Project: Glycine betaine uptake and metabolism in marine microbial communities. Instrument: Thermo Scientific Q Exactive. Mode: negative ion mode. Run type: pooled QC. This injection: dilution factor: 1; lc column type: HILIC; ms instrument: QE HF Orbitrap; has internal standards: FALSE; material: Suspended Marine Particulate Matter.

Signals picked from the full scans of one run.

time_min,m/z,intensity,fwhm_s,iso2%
5.95,177.0776,2.1e5,6,-
5.95,198.0781,2.0e5,15,-
5.95,146.0715,1.9e5,13,-
5.95,311.1692,1.8e5,49,-
5.95,97.0396,1.7e5,10,-
5.95,100.0393,9.1e4,5,-
5.96,99.0189,3.0e5,13,-
5.96,129.0912,1.2e5,42,-
5.96,228.0697,1.1e5,10,-
5.98,60.9667,3.4e5,14,-
5.99,115.0390,1.5e5,36,-
6.01,61.0269,3.2e5,17,-
6.01,140.9854,1.2e5,9,-
6.01,72.0079,1.1e5,6,-
6.01,80.9156,8.7e4,7,-
6.02,105.9348,1.1e5,28,-
6.04,65.0133,6.0e5,4,-
6.04,92.0243,5.2e5,6,-
6.04,228.0097,2.0e5,48,-
6.04,96.0556,1.8e5,7,-
6.04,114.0186,1.8e5,18,-
6.04,325.1847,1.1e5,20,-
6.05,227.2016,1.8e5,75,-
6.07,130.0401,4.0e5,7,-
6.08,61.9981,2.2e5,12,-
6.11,60.9574,2.4e5,6,-
6.11,61.0093,1.8e5,18,-
6.11,102.0549,1.1e5,15,-
6.13,92.0495,1.4e5,27,-
6.13,138.0187,1.4e5,8,-
6.16,61.0101,1.3e5,7,-
6.17,164.0346,2.1e5,17,-
6.19,145.0511,4.2e5,5,-
6.19,177.0774,1.4e5,17,-
6.21,139.0583,5.6e5,24,-
6.22,60.9668,5.4e5,12,-
6.22,228.0113,1.5e5,5,-
6.27,175.0616,9.1e4,7,-
6.30,60.9798,4.9e5,5,-
6.30,219.0442,1.3e5,27,-
6.33,80.0106,2.2e5,52,-
6.34,138.0188,1.1e5,12,-
6.37,152.0015,1.4e5,16,-
6.39,146.0239,9.5e4,14,-
6.39,141.0005,7.5e4,10,-
6.42,61.0166,3.7e5,12,-
6.43,60.9567,2.8e5,14,-
6.45,281.2490,1.1e5,8,-
6.45,188.9389,1.1e5,7,-
6.46,135.9442,3.3e5,17,-
6.48,61.0270,3.3e5,82,-
6.49,65.0134,6.1e5,5,-
6.49,92.0243,6.0e5,6,-
6.49,91.0291,6.0e5,11,-
6.49,145.0511,5.5e5,7,-
6.49,157.1227,5.3e5,247,-
6.49,136.0507,3.8e5,12,-
6.49,111.0553,3.4e5,8,-
6.49,163.0616,3.4e5,6,-
6.49,171.0669,3.1e5,19,-
6.49,150.0664,2.9e5,8,-
6.49,148.0507,2.8e5,16,-
6.49,81.0446,2.7e5,9,-
6.49,138.0663,2.4e5,6,-
6.49,157.0512,2.2e5,8,-
6.49,65.9973,2.1e5,8,-
6.49,124.0507,2.0e5,6,-
6.49,95.0240,1.7e5,10,-
6.49,96.0556,1.5e5,8,-
6.49,162.0777,1.4e5,8,-
6.49,99.0189,1.3e5,10,-
6.49,162.0666,1.3e5,7,-
6.49,97.0396,1.2e5,13,-
6.49,117.9276,1.1e5,10,-
6.49,325.1848,1.0e5,24,-
6.51,82.0287,4.6e5,4,-
6.51,133.0510,2.8e5,10,-
6.51,110.0349,2.3e5,16,-
6.51,96.0080,9.5e4,12,-
6.53,61.0019,6.3e5,5,-
6.57,61.0172,3.4e5,33,-
6.60,130.0401,6.2e5,5,-
6.60,105.0447,4.7e5,14,-
6.60,118.0400,4.2e5,7,-
6.60,131.0353,4.0e5,7,-
6.60,107.0433,3.5e5,14,-
6.62,114.9351,6.3e5,5,-
6.65,228.9317,2.5e5,23,-
6.65,80.9156,1.3e5,16,-
6.65,311.1691,1.2e5,24,-
6.66,65.0134,3.9e5,3,-
6.68,61.0273,3.2e5,10,-
6.68,61.0360,3.1e5,11,-
6.69,60.9567,3.2e5,9,-
6.71,188.9389,1.8e5,32,-
6.71,129.0912,1.2e5,16,-
6.71,166.9567,1.2e5,9,-
6.72,102.0549,1.3e5,33,-
6.74,103.9978,1.1e5,7,-
6.77,146.9651,1.3e5,13,-
6.77,92.0495,1.3e5,20,-
6.79,114.9352,6.4e5,12,-
6.79,227.2015,1.2e5,11,-
6.80,237.1244,5.7e5,162,-
6.80,228.0082,2.0e5,42,-
6.80,154.0866,1.4e5,82,-
6.80,157.0117,1.1e5,6,-
6.82,164.0710,1.8e5,19,-
6.82,239.1401,1.7e5,42,-
6.82,246.9300,1.3e5,13,-
6.82,125.8987,1.2e5,6,-
6.83,72.0079,1.0e5,11,-
6.83,228.0698,8.6e4,8,-
6.83,325.1847,8.4e4,8,-
6.85,560.8764,1.5e5,41,-
6.85,294.9039,1.1e5,15,-
6.87,162.9593,2.3e5,34,-
6.87,180.9575,1.7e5,36,-
6.90,82.0399,6.7e5,5,-
6.90,114.9351,5.5e5,8,-
6.90,92.0242,5.4e5,6,-
6.90,120.0556,5.3e5,5,-
6.90,121.0509,4.7e5,5,-
6.90,159.0669,4.6e5,6,-
6.90,163.0615,4.4e5,8,-
6.90,133.0510,4.3e5,5,-
6.90,136.0506,3.9e5,5,-
6.90,148.0508,3.8e5,13,-
6.90,105.0447,3.6e5,11,-
6.90,186.0781,3.4e5,8,-
6.90,147.0668,3.1e5,9,-
6.90,173.0826,3.1e5,7,-
6.90,177.0775,2.8e5,9,-
6.90,111.0553,2.7e5,7,-
6.90,99.0189,2.5e5,6,-
6.90,138.0663,2.3e5,13,-
6.90,65.9972,2.3e5,15,-
6.90,114.0186,1.2e5,13,-
6.91,194.9054,5.0e5,4,-
6.91,117.9277,3.8e5,4,-
6.91,99.9247,3.0e5,5,-
6.91,122.0349,1.9e5,8,-
6.91,129.0912,1.7e5,9,-
6.91,149.0460,1.0e5,8,-
6.91,146.0237,1.0e5,8,-
6.91,135.0667,9.8e4,6,-
6.93,61.0169,2.5e5,23,-
6.93,103.9978,1.0e5,9,-
6.95,246.9300,1.1e5,18,-
6.96,171.0668,4.4e5,11,-
6.96,131.0353,4.3e5,10,-
6.96,157.0512,4.1e5,13,-
6.96,175.0618,2.0e5,8,-
7.01,61.9983,1.8e5,5,-
7.03,60.9784,2.3e5,26,-
7.04,126.9970,4.4e5,10,-
7.04,228.0032,2.0e5,30,-
7.07,80.0106,1.9e5,9,-
7.09,79.9561,1.7e5,30,-
7.09,186.9653,1.4e5,27,-
7.09,311.1689,9.7e4,10,-
7.09,87.0076,8.3e4,11,-
7.11,165.0187,3.5e5,98,-
7.15,126.9862,3.1e5,28,-
7.15,272.9725,1.2e5,24,-
7.17,61.0040,3.0e5,12,-
7.17,61.0089,1.8e5,15,-
7.20,144.9568,1.2e5,21,-
7.23,103.9979,1.1e5,29,-
7.25,146.9725,1.7e5,33,-
7.25,92.0494,1.3e5,18,-
7.27,171.0669,5.2e5,7,-
7.27,121.0509,3.9e5,6,-
7.27,159.0668,3.7e5,4,-
7.27,61.0359,2.8e5,29,-
7.27,177.0775,2.2e5,7,-
7.27,105.9348,1.3e5,22,-
7.27,106.9797,1.3e5,23,-
7.28,209.9686,1.5e5,25,-
7.28,336.3276,9.6e4,6,-
7.28,101.0233,8.4e4,12,-
7.30,228.0695,1.2e5,6,-
7.30,208.0612,1.0e5,12,-
7.31,252.9377,1.5e5,28,-
7.31,72.9919,1.0e5,17,-
7.33,228.0064,1.8e5,25,-
7.33,112.9982,1.5e5,25,-
7.35,61.0168,2.5e5,17,-
7.36,131.0354,5.7e5,4,-
7.36,118.0400,4.7e5,11,-
7.36,120.0557,4.7e5,5,-
7.36,157.0512,4.4e5,4,-
7.36,130.0401,4.0e5,22,-
7.36,105.0447,3.9e5,32,-
7.36,560.8761,9.7e4,6,-
7.36,157.0116,6.9e4,11,-
7.38,92.0243,6.0e5,4,-
7.38,82.0287,4.8e5,4,-
7.38,68.0130,4.2e5,7,-
7.38,136.0507,3.8e5,4,-
7.38,122.0350,3.4e5,5,-
7.38,163.0617,2.9e5,8,-
7.38,65.9972,2.8e5,15,-
7.38,133.0510,2.7e5,28,-
7.38,99.0189,2.6e5,13,-
7.38,124.0506,2.4e5,6,-
7.38,162.0665,2.0e5,23,-
7.38,173.0825,1.9e5,12,-
7.38,140.9647,1.8e5,30,-
7.38,149.0460,1.5e5,11,-
7.41,60.9668,4.0e5,6,-
7.41,61.0046,2.7e5,32,-
7.41,164.0345,1.6e5,45,-
7.42,146.0238,1.4e5,27,-
7.42,96.9589,9.9e4,9,-
7.42,100.0394,9.9e4,10,-
7.46,96.9687,9.4e4,10,-
7.49,188.0928,9.9e4,11,-
7.49,117.0183,9.4e4,12,-
7.50,114.9351,5.4e5,10,-
7.50,110.0349,5.1e5,5,-
7.50,131.0354,5.1e5,6,-
7.50,123.0554,4.4e5,7,-
7.50,134.0351,4.4e5,12,-
7.50,148.0508,4.3e5,7,-
7.50,81.0446,3.8e5,12,-
7.50,150.0665,3.7e5,23,-
7.50,95.0240,3.3e5,13,-
7.50,147.0667,3.2e5,8,-
7.50,138.0663,2.5e5,16,-
7.50,107.0240,2.3e5,20,-
7.50,189.0775,1.9e5,12,-
7.50,96.0556,1.9e5,8,-
7.50,172.0623,1.8e5,10,-
7.50,146.0715,1.8e5,18,-
7.50,111.0189,1.3e5,11,-
7.50,213.0880,1.2e5,8,-
7.53,87.0076,1.1e5,8,-
7.53,137.9396,1.0e5,12,-
7.55,61.0031,3.8e5,4,-
7.55,210.0592,2.2e5,27,-
7.55,220.7667,2.1e5,8,-
7.55,228.8976,9.0e4,8,-
7.57,235.9114,2.1e5,14,-
7.57,218.8958,1.2e5,10,-
7.58,131.0354,4.5e5,4,-
7.58,157.0512,3.4e5,19,-
7.58,60.9790,2.5e5,39,-
7.58,96.0080,1.2e5,16,-
7.60,61.0269,3.1e5,15,-
7.60,228.0039,2.0e5,34,-
7.60,114.0186,1.9e5,20,-
7.61,307.6776,2.6e5,18,-
7.61,286.7314,1.6e5,19,-
7.61,89.0233,1.4e5,7,-
7.61,176.8491,1.3e5,22,-
7.63,61.0360,3.5e5,9,-
7.63,213.0739,2.0e5,8,-
7.63,96.9687,1.1e5,6,-
7.64,390.8217,2.9e5,30,-
7.64,394.8175,1.6e5,22,-
7.64,386.6420,1.3e5,8,-
7.66,60.8696,6.3e5,9,-
7.67,61.0169,3.2e5,9,-
7.67,301.8889,1.2e5,6,-
7.67,233.9134,1.0e5,11,-
7.69,260.7409,5.6e5,15,-
7.69,299.6854,5.2e5,53,-
7.69,265.7377,2.7e5,11,-
7.69,179.8437,2.5e5,22,-
7.70,130.0864,1.6e5,15,-
7.72,65.0134,6.6e5,11,-
7.72,111.0553,3.4e5,23,-
7.72,110.0349,2.9e5,15,-
7.72,181.8416,2.7e5,23,-
7.72,95.0240,1.8e5,14,-
7.72,138.0664,1.7e5,6,-
7.72,366.6476,1.5e5,24,-
7.72,284.7335,1.5e5,24,-
7.72,362.6510,1.1e5,8,-
7.73,141.0005,1.2e5,46,-
7.76,74.9926,4.0e5,53,-
7.76,224.7627,3.8e5,50,-
7.76,221.8956,3.7e5,20,-
7.76,263.7397,2.4e5,10,-
7.78,158.8443,3.2e5,18,-
7.78,162.8403,3.1e5,20,-
7.78,296.6888,2.3e5,11,-
7.79,145.0511,5.7e5,4,-
7.79,60.9566,3.4e5,34,-
7.79,80.9217,3.1e5,13,-
7.79,94.9127,2.8e5,11,-
7.79,96.9106,2.2e5,21,-
7.81,167.8508,4.2e5,57,-
7.81,283.1303,4.0e5,23,-
7.81,78.9236,2.8e5,14,-
7.81,219.8977,1.8e5,21,-
7.81,364.6486,1.5e5,19,-
7.82,300.6843,1.4e5,24,-
7.82,298.6865,1.3e5,25,-
7.82,96.0080,9.1e4,9,-
7.84,129.0911,1.3e5,14,-
7.84,208.0613,1.1e5,11,-
7.85,306.6784,2.1e5,34,-
7.85,92.0495,1.5e5,31,-
7.87,304.6806,3.2e5,25,-
7.87,214.0803,2.1e5,60,-
7.88,367.6486,1.6e5,19,-
7.88,258.9234,1.5e5,7,-
7.88,202.0113,1.1e5,13,-
7.88,96.9589,1.1e5,8,-
7.90,223.8936,1.8e5,21,-
7.90,342.8453,1.5e5,12,-
7.90,368.6477,1.5e5,21,-
7.90,177.0777,1.2e5,8,-
7.90,124.0506,9.4e4,4,-
7.91,186.0780,1.6e5,8,-
7.93,392.8199,4.5e5,28,-
7.93,301.8888,1.3e5,11,-
7.93,115.0390,9.7e4,16,-
7.93,101.0233,9.6e4,11,-
7.95,222.7647,4.3e5,56,-
7.95,61.0168,4.2e5,5,-
7.95,338.8494,1.9e5,9,-
7.95,303.8869,1.8e5,12,-
7.95,117.0183,1.1e5,5,-
7.96,116.0707,9.4e4,8,-
7.97,169.8489,6.5e5,55,-
7.97,340.8476,3.2e5,15,-
7.97,204.0093,1.9e5,14,-
7.97,68.0130,1.4e5,5,-
7.99,139.0157,1.3e5,19,-
8.00,89.0233,8.1e4,9,-
8.02,122.0845,5.3e5,13,-
8.02,184.0854,5.0e5,14,-
8.04,157.0115,1.3e5,8,-
8.04,267.0738,1.1e5,12,-
8.04,208.0611,9.7e4,8,-
8.05,171.8471,2.0e5,16,-
8.08,121.0509,4.2e5,5,-
8.08,120.0556,3.7e5,11,-
8.08,131.0353,3.5e5,10,-
8.08,144.0558,1.8e5,9,-
8.08,138.0188,1.3e5,15,-
8.10,339.9045,3.6e5,36,-
8.10,61.0096,1.7e5,12,-
8.10,96.9686,1.3e5,22,-
8.11,256.2364,1.6e5,37,-
8.11,89.0232,1.2e5,19,-
8.11,112.9844,6.9e4,6,-
8.13,111.0553,1.7e5,4,-
8.14,110.0348,1.6e5,14,-
8.16,115.0754,2.4e5,26,-
8.16,99.0189,1.5e5,36,-
8.16,188.0926,1.0e5,11,-
8.17,60.9667,3.2e5,21,-
8.17,122.0349,2.0e5,15,-
8.17,92.0494,1.7e5,55,-
8.17,114.0186,1.6e5,16,-
8.19,88.0028,7.6e4,6,-
8.20,60.8696,5.7e5,10,-
8.23,61.0270,3.1e5,9,-
8.23,302.6827,2.0e5,61,-
8.25,92.0242,3.2e5,7,-
8.25,136.0506,3.1e5,13,-
8.25,65.0134,3.0e5,12,-
8.25,60.9571,2.6e5,9,-
8.25,186.0780,2.2e5,16,-
8.25,138.0663,2.2e5,14,-
8.25,95.0240,2.0e5,11,-
8.28,132.9834,1.0e5,6,-
8.30,227.9990,2.1e5,52,-
8.30,301.8889,2.0e5,7,-
8.30,163.8958,1.6e5,18,-
8.30,117.0183,9.4e4,5,-
8.33,151.0618,1.4e5,17,-
8.34,164.0346,1.8e5,58,-
8.38,114.9352,4.4e5,25,-
8.39,76.9688,1.9e5,46,-
8.42,76.9902,1.4e5,27,-
8.44,138.0187,1.4e5,20,-
8.44,162.9594,1.2e5,15,-
8.46,103.9978,1.4e5,62,-
8.46,215.1286,1.3e5,7,-
8.46,115.0390,1.2e5,18,-
8.47,228.0014,2.2e5,17,-
8.47,165.8938,1.6e5,23,-
8.49,114.9351,4.0e5,5,-
8.50,120.0556,2.8e5,24,-
8.50,118.0400,2.8e5,12,-
8.50,122.9664,9.5e4,5,-
8.52,91.0290,6.6e5,5,-
8.52,65.0134,5.5e5,7,-
8.52,92.0243,4.7e5,11,-
8.52,82.0399,4.3e5,6,-
8.52,121.0509,4.0e5,10,-
8.52,82.0286,3.8e5,5,-
8.52,131.0353,3.7e5,6,-
8.52,81.0446,3.1e5,20,-
8.52,122.0349,2.8e5,9,-
